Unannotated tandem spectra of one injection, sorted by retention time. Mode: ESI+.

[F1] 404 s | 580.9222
- intense (over 40%): 368.3537
- moderate (10 to 40%): 117.0960	233.1767	311.2979	369.3537

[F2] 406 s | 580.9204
- intense (over 40%): 368.3551	369.3595
- moderate (10 to 40%): 102.0984	117.0978	123.1224	311.2957	389.2489	579.1840

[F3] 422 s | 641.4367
- intense (over 40%): 641.4363
- faint (up to 10%): 117.0962	233.1792	389.2530

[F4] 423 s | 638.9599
- intense (over 40%): 117.0948	175.1370
- moderate (10 to 40%): 115.0810	215.1465	233.1725

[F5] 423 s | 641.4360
- intense (over 40%): 641.4382
- faint (up to 10%): 117.0966	175.1352	186.1275

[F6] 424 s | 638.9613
- intense (over 40%): 117.0944	175.1368

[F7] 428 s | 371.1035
- intense (over 40%): 285.0129
- moderate (10 to 40%): 73.0534	167.0584	267.0020	268.9820	281.0529	286.0133	287.0131	299.0655	300.0655

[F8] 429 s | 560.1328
- intense (over 40%): 560.1353
- moderate (10 to 40%): 223.0697	357.0726	358.0693
- faint (up to 10%): 224.0651	227.0428	286.0147	301.0650	356.0721	359.0686

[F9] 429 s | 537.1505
- intense (over 40%): 223.0672	285.0130	299.0651	355.0730
- moderate (10 to 40%): 225.0461	282.2830	286.0138	300.0659	356.0728	371.1043

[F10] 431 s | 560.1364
- intense (over 40%): 560.1359
- moderate (10 to 40%): 223.0670	287.0079	357.0729	358.0746	359.0647

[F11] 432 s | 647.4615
- intense (over 40%): 647.4595
- moderate (10 to 40%): 347.1790	441.2948
- faint (up to 10%): 117.0954	147.1219	175.1374	348.1862	403.2385	442.2975	591.3925

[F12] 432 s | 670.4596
- intense (over 40%): 670.4582
- faint (up to 10%): 117.0972	175.1374	233.1764	291.2156	545.3735	667.4529	667.8029	668.4722

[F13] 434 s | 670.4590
- intense (over 40%): 670.4595
- faint (up to 10%): 117.0956	175.1364	186.1266	233.1752	291.2188	621.4280	667.4560	667.7973	668.1213

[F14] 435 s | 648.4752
- intense (over 40%): 117.0970	147.1213	175.1382	347.1795	441.2938
- moderate (10 to 40%): 233.1803	291.1189	348.1844	442.2966	591.3925

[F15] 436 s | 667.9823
- intense (over 40%): 117.0955	175.1379	233.1762
- moderate (10 to 40%): 99.0860	223.0653	371.2422	622.0335

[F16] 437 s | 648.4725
- intense (over 40%): 648.4651
- moderate (10 to 40%): 117.0960	347.1816	441.2943
- faint (up to 10%): 147.1231	175.1381	291.1180	348.1821	442.2980	591.3925

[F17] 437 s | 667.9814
- intense (over 40%): 117.0949	175.1375	186.1272	505.3289	621.4192

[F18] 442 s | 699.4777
- intense (over 40%): 699.4781
- faint (up to 10%): 117.0948	175.1366	233.1787	355.0721	371.2447	545.3679

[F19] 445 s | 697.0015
- intense (over 40%): 117.0960	175.1363
- moderate (10 to 40%): 118.1002	186.1273	233.1753	291.2240	331.2069	371.2457	389.2504	447.2975

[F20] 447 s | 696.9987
- intense (over 40%): 117.0955	175.1378	233.1753
- moderate (10 to 40%): 157.1105	176.1409	313.1957	331.2130	429.2830

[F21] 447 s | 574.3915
- intense (over 40%): 574.3869
- faint (up to 10%): 572.0348

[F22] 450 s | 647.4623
- intense (over 40%): 647.4607
- moderate (10 to 40%): 347.1775	441.2942
- faint (up to 10%): 147.1218	189.1669	348.1843	385.2286	403.2465	442.2961	591.3916

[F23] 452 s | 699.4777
- intense (over 40%): 698.4710	699.4801
- moderate (10 to 40%): 698.9673

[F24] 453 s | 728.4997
- intense (over 40%): 728.5013
- faint (up to 10%): 117.0955	175.1377	233.1762	284.8210	313.2042	685.4339

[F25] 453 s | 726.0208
- intense (over 40%): 117.0957	175.1377	186.1288	233.1777
- moderate (10 to 40%): 215.1527	291.2221	313.2012	389.2501	685.4442

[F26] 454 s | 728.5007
- intense (over 40%): 728.5007
- faint (up to 10%): 117.0969	175.1371	186.1288	233.1783	313.1992	505.3397	545.3627	621.4189	685.4437

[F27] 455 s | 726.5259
- intense (over 40%): 117.0957	175.1363	233.1760
- moderate (10 to 40%): 99.0859	186.1280	291.2233	371.2522	389.2540	430.2896	447.3014

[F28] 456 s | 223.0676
- intense (over 40%): 207.0359	209.0154
- moderate (10 to 40%): 91.0670	169.0385	191.0076
- faint (up to 10%): 151.0293	192.0070	210.0114

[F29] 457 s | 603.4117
- intense (over 40%): 603.4109
- faint (up to 10%): 157.1247

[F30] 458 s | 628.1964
- intense (over 40%): 223.0671	299.0646	355.0723
- moderate (10 to 40%): 225.0477	285.0125	300.0647	356.0732	357.0701	359.0306	371.1042

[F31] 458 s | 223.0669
- intense (over 40%): 207.0355	209.0142
- moderate (10 to 40%): 191.0056	196.9777	210.0164	211.0140
- faint (up to 10%): 169.0387

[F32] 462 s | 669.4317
- intense (over 40%): 669.4312
- faint (up to 10%): 87.0497	175.1387	203.1338	227.1328	397.2215	622.0280	646.4283	647.4205	667.7919

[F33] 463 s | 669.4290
- intense (over 40%): 669.4341
- faint (up to 10%): 87.0500	115.0815	117.0965	311.3000	622.0205	646.4366	667.4286	667.7838

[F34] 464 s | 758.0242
- intense (over 40%): 758.0220
- faint (up to 10%): 117.0955	175.1379	186.1301	195.0069	215.1486	233.1766	331.2126	447.3028	756.4934

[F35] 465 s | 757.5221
- intense (over 40%): 757.5216
- faint (up to 10%): 117.0960	157.1096	175.1373	186.1300	215.1484	233.1793	313.1966	389.2574	447.2940

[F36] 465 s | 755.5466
- intense (over 40%): 117.0957	175.1367	233.1783	711.3801	712.3843
- moderate (10 to 40%): 157.1089	186.1294	215.1456	291.2202	389.2500

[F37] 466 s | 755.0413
- intense (over 40%): 117.0964	175.1358	186.1298	233.1776	710.3929	711.3790	712.3903
- moderate (10 to 40%): 157.1088	371.2419	389.2566

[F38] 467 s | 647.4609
- intense (over 40%): 647.4609
- moderate (10 to 40%): 347.1815	441.2932
- faint (up to 10%): 117.0956	147.1202	291.1189	348.1801	403.2409	442.2986	591.3967

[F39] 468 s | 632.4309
- intense (over 40%): 632.4300
- moderate (10 to 40%): 223.0665	299.0660	355.0703	356.0718	357.0706
- faint (up to 10%): 157.1289	225.0479	300.0640	301.0614

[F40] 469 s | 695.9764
- intense (over 40%): 87.0497
- moderate (10 to 40%): 175.1380	200.1226	203.1335	261.1707	675.4542	693.4584

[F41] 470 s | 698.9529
- intense (over 40%): 698.9560
- moderate (10 to 40%): 87.0489
- faint (up to 10%): 261.1706	675.4523

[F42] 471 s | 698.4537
- intense (over 40%): 698.4520
- faint (up to 10%): 87.0492	261.1748	355.0734	675.4446

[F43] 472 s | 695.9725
- intense (over 40%): 87.0489
- moderate (10 to 40%): 190.9033	203.1343	327.2056	417.2498	675.4532	693.4568

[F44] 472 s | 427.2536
- intense (over 40%): 179.0057	180.9845	194.9996	197.0156	198.9950	213.0107	214.9903	229.0047	265.0790	427.2539

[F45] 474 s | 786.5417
- intense (over 40%): 786.5419
- faint (up to 10%): 117.0956	175.1361	186.1288

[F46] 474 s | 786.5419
- intense (over 40%): 786.5439
- faint (up to 10%): 117.0964	175.1370	186.1275	215.1440	233.1764	255.1635	371.2383	447.3058	783.5419

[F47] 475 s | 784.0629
- intense (over 40%): 117.0956	175.1377	233.1786
- moderate (10 to 40%): 186.1278	215.1482

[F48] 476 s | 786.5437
- intense (over 40%): 786.5424
- faint (up to 10%): 117.0955	157.1076	175.1356	186.1305	215.1476	233.1804	291.2206	313.1964	429.2846

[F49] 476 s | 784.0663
- intense (over 40%): 117.0964	175.1374	186.1282
- moderate (10 to 40%): 81.0385	215.1534	233.1791	234.1816	291.2217	429.2840	447.2962

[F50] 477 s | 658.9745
- intense (over 40%): 99.0863	136.0685	157.1259
- moderate (10 to 40%): 177.1236	215.1668	233.1814	371.2469	495.2703

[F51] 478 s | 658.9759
- intense (over 40%): 87.0509	117.0971	157.1259	158.1321

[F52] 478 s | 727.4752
- intense (over 40%): 727.4733
- faint (up to 10%): 87.0503	203.1318	704.9755

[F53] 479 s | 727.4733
- intense (over 40%): 727.4752
- faint (up to 10%): 87.0499	200.1243	649.4133	704.4708	704.9684

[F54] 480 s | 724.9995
- intense (over 40%): 87.0490
- moderate (10 to 40%): 117.0959	203.1331	204.1327	685.4352	721.4637

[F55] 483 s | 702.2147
- intense (over 40%): 223.0676	299.0649	355.0721	359.0309
- moderate (10 to 40%): 225.0475	285.0131	356.0732	357.0712	371.1035	429.0904

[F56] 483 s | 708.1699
- intense (over 40%): 356.0719	357.0685	708.1706
- moderate (10 to 40%): 223.0686	224.0695	225.0632	300.0663	301.0637	355.0712	358.0711

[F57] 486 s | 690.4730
- intense (over 40%): 690.4733
- moderate (10 to 40%): 686.8043	687.1418	687.4739
- faint (up to 10%): 190.9048	284.8201	687.7985	688.1455

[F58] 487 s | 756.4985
- intense (over 40%): 756.4944
- faint (up to 10%): 87.0505

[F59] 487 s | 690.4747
- intense (over 40%): 690.4741
- moderate (10 to 40%): 687.1409	687.4749
- faint (up to 10%): 115.0780	157.1255	190.9070	686.8049	687.8017	688.1403

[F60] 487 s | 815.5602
- intense (over 40%): 815.5641
- faint (up to 10%): 117.0956	175.1359	186.1295	215.1501	233.1775	244.1663	291.2210	371.2455	389.2613

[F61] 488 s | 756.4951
- intense (over 40%): 756.4947
- faint (up to 10%): 87.0504	99.0875

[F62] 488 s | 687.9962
- intense (over 40%): 99.0866	157.1274	177.1254	190.9053	355.0746	359.0296	686.1255
- moderate (10 to 40%): 115.0834	206.1440	284.8102

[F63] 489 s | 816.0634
- intense (over 40%): 816.0624
- moderate (10 to 40%): 117.0971	814.5544
- faint (up to 10%): 99.0833	175.1390	176.1421	186.1286	233.1754	291.2218	429.2936

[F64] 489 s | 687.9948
- intense (over 40%): 99.0849	117.0974	157.1257	215.1665	686.4529

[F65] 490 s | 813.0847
- intense (over 40%): 117.0958	175.1380	233.1795
- moderate (10 to 40%): 115.0812	176.1423	186.1306	215.1434	291.2180	389.2556	447.2970

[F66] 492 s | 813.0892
- intense (over 40%): 115.0792	117.0949	175.1357	233.1784
- moderate (10 to 40%): 186.1279

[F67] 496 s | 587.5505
- intense (over 40%): 587.5496
- moderate (10 to 40%): 558.0165

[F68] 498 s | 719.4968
- intense (over 40%): 719.4921
- moderate (10 to 40%): 495.2636	551.3333	607.3930	663.4555
- faint (up to 10%): 157.1275	371.2448	429.2921	608.3998	664.4430

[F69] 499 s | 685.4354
- intense (over 40%): 685.4373
- faint (up to 10%): 190.9084

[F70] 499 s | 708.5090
- intense (over 40%): 495.2647	551.3281	607.3934	663.4547
- moderate (10 to 40%): 157.1270	552.3306	608.3995	664.4584	706.1561	706.4877

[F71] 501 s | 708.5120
- intense (over 40%): 495.2667	551.3308	607.3928	608.3956	663.4574	664.4588
- moderate (10 to 40%): 552.3324	706.1477	706.4853	706.8173

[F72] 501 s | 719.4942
- intense (over 40%): 495.2671	551.3297	607.3932	663.4559	719.4943
- moderate (10 to 40%): 439.2013	496.2717	552.3386	608.3948	664.4575

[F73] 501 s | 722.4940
- intense (over 40%): 495.2672	551.3303	607.3924	663.4536	685.4358	719.4934	719.9971
- moderate (10 to 40%): 552.3325	608.3948	664.4563

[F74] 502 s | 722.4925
- intense (over 40%): 495.2677	551.3306	607.3907	663.4531	685.4370
- moderate (10 to 40%): 552.3336	608.3962	664.4579	719.4963	719.9990

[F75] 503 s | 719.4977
- intense (over 40%): 495.2676	551.3314	607.3910	663.4550
- moderate (10 to 40%): 496.2685	552.3350	608.3981	664.4584	719.4918
- faint (up to 10%): 439.2004

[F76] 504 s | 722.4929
- intense (over 40%): 495.2676	551.3286	607.3936	663.4534	685.4374
- moderate (10 to 40%): 496.2711	552.3329	608.3969	664.4583	686.4391

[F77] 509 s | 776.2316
- intense (over 40%): 223.0669	299.0650	355.0717	356.0726	371.1017
- moderate (10 to 40%): 225.0477	285.0128	357.0708	359.0287	429.0927

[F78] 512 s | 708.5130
- intense (over 40%): 495.2657	551.3297	607.3928	663.4530	706.1553	706.4885	706.8181
- moderate (10 to 40%): 552.3327	608.3953	664.4536

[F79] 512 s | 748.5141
- intense (over 40%): 748.5184
- faint (up to 10%): 157.1240	495.2710	551.3275	607.3909	608.3610	663.4586	664.4625	691.9142

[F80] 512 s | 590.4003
- intense (over 40%): 590.4020
- moderate (10 to 40%): 587.5504	588.5560
- faint (up to 10%): 310.3098	313.2035

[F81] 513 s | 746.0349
- intense (over 40%): 157.1282	495.2632	551.3308	607.3961	663.4534	664.4553

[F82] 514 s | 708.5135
- intense (over 40%): 495.2669	551.3312	607.3916	663.4545	706.1520	706.4887	706.8231
- moderate (10 to 40%): 552.3325	608.3951	664.4633

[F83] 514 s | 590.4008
- intense (over 40%): 590.4011
- moderate (10 to 40%): 587.5539
- faint (up to 10%): 117.0981	175.1382	310.3185	331.2159	447.2887	588.3814	588.5495	588.8906

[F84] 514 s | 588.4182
- intense (over 40%): 175.1365	558.0212
- moderate (10 to 40%): 154.0867

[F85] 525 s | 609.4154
- intense (over 40%): 609.4147
- faint (up to 10%): 117.0983	355.0672	606.4241

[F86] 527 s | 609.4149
- intense (over 40%): 609.4136
- faint (up to 10%): 117.0963	313.1992

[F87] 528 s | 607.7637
- intense (over 40%): 87.0495	117.0970	175.1359	233.1826	291.2162	429.2816	505.3445	604.4149	605.3840	605.4274

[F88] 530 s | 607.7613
- intense (over 40%): 117.0961	175.1410	429.2890	604.4143	605.3648	605.4081
- moderate (10 to 40%): 409.7570

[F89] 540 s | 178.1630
- intense (over 40%): 149.1240	178.1622
- moderate (10 to 40%): 148.1176	150.1257
- faint (up to 10%): 134.1018	135.1077	136.1167

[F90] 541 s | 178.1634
- intense (over 40%): 149.1244
- moderate (10 to 40%): 148.1178	150.1267	178.1638
- faint (up to 10%): 134.1022	135.1088	162.1284

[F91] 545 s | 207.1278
- intense (over 40%): 148.0911
- moderate (10 to 40%): 83.0658	124.0905	165.1178
- faint (up to 10%): 147.0961	149.0916	166.1049

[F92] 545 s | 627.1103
- intense (over 40%): 624.0328
- moderate (10 to 40%): 175.1374	223.0696	299.0612	355.0746	356.0672	621.4366	623.0324	625.0374	625.5430

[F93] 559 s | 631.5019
- intense (over 40%): 474.3157	530.3782	586.4401	628.7580	629.0964	629.4330
- moderate (10 to 40%): 475.3191	531.3809	587.4451	629.7643

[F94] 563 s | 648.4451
- intense (over 40%): 648.4446
- moderate (10 to 40%): 608.4206
- faint (up to 10%): 117.0966	175.1361	215.1472	233.1818	331.2110	609.4224	646.4329

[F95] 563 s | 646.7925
- intense (over 40%): 117.0972	175.1351	342.2191	608.4224
- moderate (10 to 40%): 157.1077	186.1287	233.1761	255.1628	583.4015

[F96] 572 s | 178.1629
- intense (over 40%): 149.1239	178.1618
- moderate (10 to 40%): 134.1003	148.1168
- faint (up to 10%): 135.1101	150.1269

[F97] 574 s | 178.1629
- intense (over 40%): 149.1241	178.1628
- moderate (10 to 40%): 148.1170	150.1280
- faint (up to 10%): 134.1008	135.1073

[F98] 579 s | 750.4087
- intense (over 40%): 709.3807	710.3825	711.3816
- moderate (10 to 40%): 712.3865
- faint (up to 10%): 216.9248	226.9553

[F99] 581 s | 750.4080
- intense (over 40%): 709.3813	710.3837	711.3797
- moderate (10 to 40%): 712.3821
- faint (up to 10%): 226.9549

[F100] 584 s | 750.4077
- intense (over 40%): 709.3809	710.3835	711.3798
- moderate (10 to 40%): 712.3834

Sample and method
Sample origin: Staphylococcus aureus
Acquired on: maXis
Preparation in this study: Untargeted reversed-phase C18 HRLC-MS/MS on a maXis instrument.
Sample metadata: medium: CA-MHB; method: RP-C18 untargeted HRLC-MS/MS, maXis
Project: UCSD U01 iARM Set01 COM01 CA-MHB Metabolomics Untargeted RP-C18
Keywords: UCSD U01
